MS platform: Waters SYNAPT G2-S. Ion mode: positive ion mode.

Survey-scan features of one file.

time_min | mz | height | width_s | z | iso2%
12.93 | 335.124 | 3.7e2 | 17 | - | -
12.93 | 700.571 | 3.7e2 | 14 | - | -
12.93 | 877.808 | 3.6e2 | 12 | - | -
12.93 | 797.617 | 3.6e2 | 10 | - | -
12.93 | 801.641 | 3.4e2 | 8 | - | -
12.93 | 870.737 | 3.3e2 | 18 | - | -
12.93 | 577.516 | 3.2e2 | 18 | - | -
12.93 | 813.693 | 3.1e2 | 42 | - | -
12.93 | 738.579 | 3.0e2 | 9 | - | -
12.93 | 783.600 | 3.0e2 | 13 | - | -
12.95 | 717.503 | 6.6e2 | 14 | 1 | -
12.95 | 719.520 | 6.4e2 | 23 | 1 | -
12.95 | 970.736 | 6.0e2 | 14 | 1 | -
12.95 | 789.635 | 5.9e2 | 20 | - | -
12.95 | 1041.784 | 5.8e2 | 13 | - | -
12.95 | 696.579 | 5.3e2 | 10 | 1 | -
12.95 | 695.592 | 5.1e2 | 9 | - | -
12.95 | 822.745 | 4.7e2 | 11 | - | -
12.95 | 855.679 | 3.8e2 | 13 | - | -
12.95 | 761.602 | 3.8e2 | 20 | - | -
12.95 | 773.607 | 3.6e2 | 29 | - | -
12.95 | 827.626 | 3.2e2 | 33 | - | -
12.97 | 831.685 | 8.8e2 | 28 | - | -
12.97 | 701.533 | 5.0e2 | 10 | - | -
12.97 | 536.611 | 4.9e2 | 7 | 1 | -
12.97 | 897.726 | 4.8e2 | 6 | - | -
12.97 | 806.725 | 4.2e2 | 17 | - | -
12.97 | 926.697 | 3.7e2 | 8 | - | -
12.97 | 177.113 | 3.4e2 | 39 | - | -
12.97 | 313.182 | 3.1e2 | 11 | - | -
12.98 | 996.761 | 1.1e3 | 13 | 1 | -
12.98 | 840.585 | 5.0e2 | 7 | - | -
12.98 | 856.560 | 4.5e2 | 9 | - | -
12.98 | 682.508 | 4.1e2 | 22 | - | -
12.98 | 909.703 | 3.5e2 | 9 | - | -
12.98 | 923.739 | 3.5e2 | 9 | - | -
12.98 | 864.792 | 3.1e2 | 5 | - | -
12.98 | 283.263 | 3.1e2 | 30 | - | -
13.00 | 952.724 | 1.2e3 | 4 | 1 | 28
13.00 | 830.545 | 1.2e3 | 9 | 1 | 26
13.00 | 926.714 | 9.6e2 | 8 | 1 | -
13.00 | 816.576 | 6.8e2 | 14 | - | -
13.00 | 504.436 | 6.1e2 | 4 | - | -
13.00 | 841.582 | 5.1e2 | 10 | - | -
13.00 | 550.345 | 4.6e2 | 31 | - | -
13.00 | 133.087 | 3.8e2 | 11 | - | -
13.00 | 698.590 | 3.6e2 | 32 | - | -
13.00 | 512.380 | 3.4e2 | 31 | - | -
13.00 | 775.619 | 3.4e2 | 23 | - | -
13.02 | 1075.839 | 1.4e3 | 4 | - | -
13.02 | 462.951 | 9.3e2 | 4 | - | -
13.02 | 535.473 | 4.5e2 | 4 | - | -
13.02 | 882.686 | 4.1e2 | 6 | - | -
13.02 | 733.520 | 3.0e2 | 18 | - | -
13.03 | 420.041 | 6.8e3 | 3 | 1 | -
13.03 | 355.284 | 5.5e3 | 5 | 1 | -
13.03 | 345.040 | 3.7e3 | 4 | - | -
13.03 | 340.085 | 3.2e3 | 3 | - | -
13.03 | 383.315 | 2.8e3 | 5 | - | -
13.03 | 367.022 | 2.6e3 | 3 | - | -
13.03 | 382.996 | 2.6e3 | 3 | - | -
13.03 | 440.971 | 2.1e3 | 3 | - | -
13.03 | 598.627 | 1.7e3 | 6 | 1 | -
13.03 | 123.044 | 1.4e3 | 3 | - | -
13.03 | 361.014 | 1.4e3 | 4 | - | -
13.03 | 500.908 | 1.3e3 | 3 | - | -
13.03 | 446.977 | 1.2e3 | 3 | - | -
13.03 | 484.936 | 1.0e3 | 4 | - | -
13.03 | 398.970 | 7.7e2 | 5 | - | -
13.03 | 468.959 | 7.5e2 | 5 | - | -
13.03 | 908.704 | 7.2e2 | 6 | - | -
13.03 | 273.167 | 3.4e2 | 6 | - | -
13.05 | 814.571 | 2.4e3 | 8 | 1 | -
13.05 | 644.463 | 7.6e2 | 6 | - | -
13.05 | 187.144 | 5.2e2 | 7 | - | -
13.05 | 131.063 | 5.0e2 | 4 | - | -
13.07 | 255.219 | 3.3e3 | 4 | - | -
13.07 | 194.118 | 1.0e3 | 5 | - | -
13.07 | 150.113 | 5.2e2 | 5 | - | -
13.07 | 439.193 | 4.3e2 | 12 | - | -
13.07 | 335.168 | 4.1e2 | 16 | - | -
13.07 | 217.105 | 3.7e2 | 8 | - | -
13.09 | 124.087 | 1.4e3 | 8 | - | -
13.09 | 230.140 | 5.8e2 | 5 | - | -
13.09 | 189.113 | 4.4e2 | 5 | - | -
13.10 | 103.956 | 4.6e2 | 5 | - | -
13.12 | 144.992 | 3.3e3 | 5 | - | -
13.14 | 1101.002 | 2.5e3 | 7 | - | -
13.15 | 982.223 | 7.0e3 | 7 | - | -
13.15 | 1112.073 | 6.8e3 | 4 | - | -
13.15 | 1100.780 | 6.5e3 | 5 | 1 | -
13.15 | 1101.825 | 6.4e3 | 6 | - | -
13.15 | 982.169 | 6.4e3 | 6 | - | -
13.15 | 1101.960 | 6.1e3 | 5 | - | -
13.15 | 1166.514 | 6.1e3 | 7 | - | -
13.15 | 982.277 | 6.0e3 | 7 | - | -
13.15 | 1170.514 | 5.8e3 | 6 | - | -
13.15 | 1037.014 | 5.8e3 | 7 | - | -
13.15 | 1039.397 | 5.7e3 | 8 | - | -
13.15 | 985.538 | 5.7e3 | 8 | - | -
13.15 | 1169.135 | 5.6e3 | 6 | 3 | -
13.15 | 982.064 | 5.5e3 | 6 | - | -
13.15 | 1181.407 | 5.5e3 | 5 | 2 | -
13.15 | 982.437 | 5.4e3 | 5 | - | -
13.15 | 1037.067 | 5.4e3 | 5 | - | -
13.15 | 985.440 | 5.3e3 | 7 | - | -
13.15 | 1036.569 | 5.3e3 | 5 | 3 | -
13.15 | 1181.707 | 5.2e3 | 5 | - | -
13.15 | 1040.681 | 4.9e3 | 5 | - | -
13.15 | 1039.344 | 4.5e3 | 6 | - | -
13.15 | 984.748 | 4.5e3 | 8 | - | -
13.15 | 1050.690 | 4.4e3 | 8 | - | -
13.15 | 1039.176 | 4.1e3 | 6 | 3 | -
13.15 | 1039.789 | 3.9e3 | 5 | 3 | -
13.15 | 1040.844 | 3.6e3 | 5 | - | -
13.15 | 1040.070 | 3.4e3 | 8 | 3 | -
13.15 | 936.262 | 3.3e3 | 5 | - | -
13.15 | 935.611 | 3.1e3 | 5 | - | -
13.15 | 1040.013 | 3.0e3 | 6 | - | -
13.15 | 1036.867 | 2.7e3 | 8 | - | -
13.15 | 982.010 | 2.7e3 | 5 | - | -
13.15 | 1039.232 | 2.6e3 | 7 | 3 | -
13.17 | 1101.720 | 7.0e3 | 5 | - | -
13.17 | 1100.601 | 6.6e3 | 6 | - | -
13.17 | 982.327 | 6.6e3 | 7 | - | -
13.17 | 1040.512 | 6.4e3 | 6 | - | -
13.17 | 1166.072 | 6.4e3 | 7 | 3 | -
13.17 | 985.645 | 6.3e3 | 8 | - | -
13.17 | 1169.199 | 6.1e3 | 6 | 2 | -
13.17 | 1100.481 | 5.9e3 | 6 | - | -
13.17 | 1040.623 | 5.8e3 | 5 | - | -
13.17 | 1169.326 | 5.7e3 | 7 | - | -
13.17 | 1036.622 | 5.7e3 | 5 | 3 | -
13.17 | 1039.622 | 5.5e3 | 9 | 2 | -
13.17 | 1170.139 | 5.4e3 | 7 | 2 | -
13.17 | 1101.246 | 5.4e3 | 6 | - | -
13.17 | 982.116 | 5.3e3 | 6 | - | -
13.17 | 1112.368 | 5.2e3 | 5 | - | -
13.17 | 1097.953 | 5.2e3 | 9 | - | -
13.17 | 1181.837 | 5.1e3 | 6 | - | -
13.17 | 1100.718 | 5.1e3 | 6 | - | -
13.17 | 1100.836 | 4.9e3 | 6 | - | -
13.17 | 1050.628 | 4.8e3 | 5 | - | -
13.17 | 933.311 | 4.7e3 | 5 | - | -
13.17 | 1097.429 | 4.5e3 | 6 | - | -
13.17 | 1100.362 | 4.4e3 | 5 | - | -
13.17 | 935.711 | 4.4e3 | 5 | 2 | -
13.17 | 1169.515 | 4.2e3 | 6 | - | -
13.17 | 1166.579 | 4.1e3 | 6 | - | -
13.17 | 1101.129 | 4.0e3 | 8 | - | -
13.17 | 1166.451 | 3.9e3 | 7 | - | -
13.17 | 933.260 | 3.9e3 | 5 | - | -
13.17 | 936.560 | 3.6e3 | 7 | - | -
13.17 | 1050.408 | 3.5e3 | 6 | 3 | -
13.17 | 933.156 | 3.4e3 | 5 | - | -
13.17 | 1040.560 | 3.3e3 | 7 | - | -
13.17 | 1170.768 | 3.2e3 | 6 | - | -
13.17 | 1181.453 | 3.2e3 | 6 | 2 | -
13.17 | 1112.609 | 3.2e3 | 5 | - | -
13.17 | 1169.885 | 3.1e3 | 6 | - | -
13.17 | 1037.124 | 3.1e3 | 5 | - | -
13.17 | 1112.548 | 2.9e3 | 7 | - | -
13.17 | 1166.640 | 2.8e3 | 6 | - | -
13.17 | 1182.207 | 2.7e3 | 6 | - | -
13.17 | 1036.457 | 2.5e3 | 6 | - | -
13.17 | 936.455 | 2.4e3 | 6 | - | -
13.17 | 1169.758 | 2.4e3 | 7 | - | -
13.17 | 1100.244 | 2.4e3 | 8 | - | -
13.20 | 1100.418 | 4.9e3 | 7 | - | -
13.20 | 933.217 | 4.8e3 | 6 | - | -
13.20 | 933.110 | 4.8e3 | 6 | - | -
13.20 | 1169.947 | 4.3e3 | 7 | 2 | -
13.20 | 1098.012 | 4.3e3 | 8 | - | -
13.20 | 1100.304 | 4.2e3 | 8 | - | -
13.20 | 1165.946 | 3.4e3 | 7 | 3 | -
13.20 | 1166.702 | 3.4e3 | 6 | - | -
13.20 | 1101.198 | 2.9e3 | 8 | 3 | -
13.20 | 1169.574 | 2.7e3 | 9 | 2 | -
13.20 | 984.690 | 2.0e3 | 10 | - | -
13.20 | 1173.698 | 2.0e3 | 9 | - | -
13.22 | 982.376 | 5.6e3 | 6 | - | -
13.25 | 230.890 | 5.0e3 | 12 | - | -
13.25 | 139.988 | 1.2e3 | 11 | - | -
13.25 | 245.865 | 8.6e2 | 4 | - | -
13.27 | 141.959 | 5.8e3 | 10 | - | -
13.27 | 116.975 | 4.7e3 | 10 | - | -
13.27 | 260.889 | 2.9e3 | 8 | 1 | -
13.27 | 318.792 | 1.9e3 | 6 | - | -
13.27 | 112.980 | 1.4e3 | 7 | - | -
13.27 | 217.884 | 1.0e3 | 8 | - | -
13.27 | 218.867 | 7.6e2 | 6 | - | -
13.27 | 332.819 | 6.4e2 | 3 | - | -
13.29 | 160.964 | 4.0e3 | 9 | - | -
13.29 | 137.987 | 1.4e3 | 15 | - | -
13.29 | 244.867 | 9.2e2 | 7 | - | -
13.29 | 100.957 | 8.4e2 | 8 | - | -
13.29 | 250.859 | 5.6e2 | 7 | - | -
13.29 | 202.873 | 5.3e2 | 3 | - | -
13.29 | 100.932 | 4.9e2 | 5 | - | -
13.30 | 138.959 | 1.4e3 | 9 | - | -
